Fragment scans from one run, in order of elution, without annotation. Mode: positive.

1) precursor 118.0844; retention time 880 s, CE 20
Tall [over 40%]: [118.087]

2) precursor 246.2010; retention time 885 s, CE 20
Tall [over 40%]: [246.206]

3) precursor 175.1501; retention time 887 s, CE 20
Tall [over 40%]: [84.081 130.086]
Medium [10 to 40%]: [130.124]

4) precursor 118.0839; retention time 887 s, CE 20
Tall [over 40%]: [118.086]

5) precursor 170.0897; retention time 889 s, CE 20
Tall [over 40%]: [96.068 124.088]

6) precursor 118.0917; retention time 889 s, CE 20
Tall [over 40%]: [118.086]

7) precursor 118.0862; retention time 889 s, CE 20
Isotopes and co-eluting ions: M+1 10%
Tall [over 40%]: [118.086]

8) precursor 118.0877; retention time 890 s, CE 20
Tall [over 40%]: [118.087]

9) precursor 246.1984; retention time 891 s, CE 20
Tall [over 40%]: [88.076]

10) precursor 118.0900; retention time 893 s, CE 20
Tall [over 40%]: [118.087]

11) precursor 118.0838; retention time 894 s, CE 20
Tall [over 40%]: [118.087]

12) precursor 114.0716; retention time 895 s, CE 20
Tall [over 40%]: [114.067]

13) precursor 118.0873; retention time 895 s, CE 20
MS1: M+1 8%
Tall [over 40%]: [118.087]

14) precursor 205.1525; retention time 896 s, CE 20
Tall [over 40%]: [70.065 71.060 84.080 130.124 205.155]

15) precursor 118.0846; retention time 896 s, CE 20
Tall [over 40%]: [118.087]

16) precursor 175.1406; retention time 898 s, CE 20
Tall [over 40%]: [84.081]
Medium [10 to 40%]: [130.088 175.143]

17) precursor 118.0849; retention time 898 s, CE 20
Tall [over 40%]: [118.086]

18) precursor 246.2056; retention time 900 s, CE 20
Tall [over 40%]: [246.207]
Medium [10 to 40%]: [88.076]

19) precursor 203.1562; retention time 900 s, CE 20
Tall [over 40%]: [70.065 84.080]

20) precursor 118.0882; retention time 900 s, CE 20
Tall [over 40%]: [118.086]

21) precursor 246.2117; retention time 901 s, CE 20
Tall [over 40%]: [88.076]

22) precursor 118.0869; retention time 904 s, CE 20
Tall [over 40%]: [118.086]

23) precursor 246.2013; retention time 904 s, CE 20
Tall [over 40%]: [88.076]

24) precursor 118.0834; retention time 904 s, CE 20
Tall [over 40%]: [118.087]

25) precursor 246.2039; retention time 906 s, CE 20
Tall [over 40%]: [88.075 246.207]

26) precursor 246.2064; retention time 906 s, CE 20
Tall [over 40%]: [246.207]
Medium [10 to 40%]: [70.065]

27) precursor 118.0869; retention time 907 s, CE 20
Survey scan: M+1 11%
Tall [over 40%]: [118.086]

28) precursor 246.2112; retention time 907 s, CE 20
Tall [over 40%]: [88.076 228.196]

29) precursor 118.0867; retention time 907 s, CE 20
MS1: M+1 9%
Tall [over 40%]: [118.087]

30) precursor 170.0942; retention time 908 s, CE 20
Tall [over 40%]: [96.069]

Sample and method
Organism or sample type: Homo sapiens
MS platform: Bruker Impact II QqTOF
Study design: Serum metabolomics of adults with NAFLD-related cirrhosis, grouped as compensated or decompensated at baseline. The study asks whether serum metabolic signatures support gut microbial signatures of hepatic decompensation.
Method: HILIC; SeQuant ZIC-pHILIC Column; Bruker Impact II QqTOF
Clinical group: decompensated NAFLD-related cirrhosis
Material: serum
Sample: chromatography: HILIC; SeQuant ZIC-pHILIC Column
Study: Cirrhosis-related metabolomics study
Accession: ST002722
